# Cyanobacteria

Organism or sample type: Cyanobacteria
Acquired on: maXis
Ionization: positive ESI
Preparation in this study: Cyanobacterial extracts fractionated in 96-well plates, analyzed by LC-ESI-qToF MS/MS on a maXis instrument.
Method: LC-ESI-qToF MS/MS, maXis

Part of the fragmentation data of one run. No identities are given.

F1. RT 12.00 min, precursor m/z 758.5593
216.9226:11 226.9498:19 391.2773:13 393.2911:12 415.2829:17 416.2819:11 428.3071:10 448.2904:10 671.5192:100 672.5219:46 673.5134:11 673.5497:15 684.5485:19 685.5444:10 755.4532:13 756.4521:13 756.6086:13 757.0306:12

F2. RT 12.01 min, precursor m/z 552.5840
193.1902:20 197.9774:16 213.9664:16 226.2549:29 254.2837:45 257.2658:16 268.2987:22 282.3137:20 283.3528:16 299.3443:17 312.3149:16 464.5192:35 483.2644:19 484.9606:19 508.5403:100 509.5457:76 549.5743:30 550.6215:78

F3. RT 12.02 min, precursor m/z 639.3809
130.1597:50 136.1080:49 168.1743:37 207.0945:52 226.9507:86 283.2614:38 312.2523:37 345.2337:47 448.3652:41 504.9171:38 553.2951:40 569.3104:100 571.3079:37 575.4252:43 591.2921:44 609.4410:61 636.6689:46 637.3698:53

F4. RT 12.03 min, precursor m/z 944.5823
177.1168:42 200.9572:45 226.9514:95 265.9648:100 362.9289:66 430.9135:68 466.5411:70 469.9302:51 587.2919:44 632.3196:69 650.3220:43 653.2923:54 659.4500:42 706.3751:43 809.8558:42 873.5782:77 899.5683:75 941.6288:82

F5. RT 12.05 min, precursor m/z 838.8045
158.9630:15 179.1069:12 226.9518:92 294.9382:24 319.2271:11 328.9217:13 362.9262:25 430.9144:45 432.9145:12 498.8994:16 549.4933:18 566.8909:100 587.4678:11 634.8759:36 702.8659:57 703.8597:22 770.8492:21 771.4826:27

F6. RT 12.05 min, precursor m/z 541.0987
122.0980:56 149.0394:40 232.1033:40 265.9690:100 268.8157:38 270.9736:60 340.0114:39 439.2481:38 449.1975:41 458.9494:47 507.8094:64 532.4687:36 538.3966:77 538.5950:99 538.6448:37 539.3286:49 539.3976:44 539.5943:97

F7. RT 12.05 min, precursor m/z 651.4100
158.9642:27 226.9518:45 231.1371:30 362.9216:50 405.1945:33 439.2044:29 462.2657:64 462.2722:43 463.2877:40 495.2748:53 496.2571:38 602.4237:30 607.4006:55 609.5226:29 648.1657:28 648.4340:28 649.4516:100 649.7548:36

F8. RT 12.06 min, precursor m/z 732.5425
158.9660:16 226.9521:17 236.1484:65 347.2533:10 368.7447:8 369.2455:8 430.9146:10 456.3677:15 457.3717:11 474.3795:100 475.3801:11 480.3734:26 498.3768:47 529.3825:9 645.5033:14 646.5164:11 659.5241:8 728.4700:11

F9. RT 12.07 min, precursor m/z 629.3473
78.1135:14 110.0432:15 122.0948:100 126.1151:17 175.1099:16 184.8842:18 194.1300:15 195.1360:21 226.9527:31 305.1443:14 319.1732:15 430.9047:20 464.5699:16 561.4415:16 564.4672:23 585.4691:20 627.3541:40 627.4916:16

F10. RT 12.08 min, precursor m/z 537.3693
97.0990:73 109.0704:78 147.0811:70 153.0925:69 162.1034:65 165.1251:64 213.0629:72 222.0745:65 226.9564:69 256.2688:93 284.2949:81 298.8534:66 469.3065:100 488.1981:64 497.3829:65 534.5790:81 535.3254:73 535.4625:88

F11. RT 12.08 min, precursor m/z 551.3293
149.0176:33 197.1167:27 210.0495:30 240.2709:34 241.2787:27 252.9598:27 256.2784:30 442.2681:35 456.5192:28 464.5132:36 469.9653:27 481.2605:52 503.2366:27 508.5427:100 509.4271:39 509.5500:39 509.5862:30 549.3224:31

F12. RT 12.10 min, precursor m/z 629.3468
90.9817:25 122.0948:100 164.0500:22 220.0798:25 226.9590:56 302.2342:22 309.9954:21 346.2500:38 362.9276:48 365.9895:24 421.8909:21 430.9117:31 498.9014:37 559.4273:25 563.4661:50 621.7170:26 626.3975:29 627.3777:72
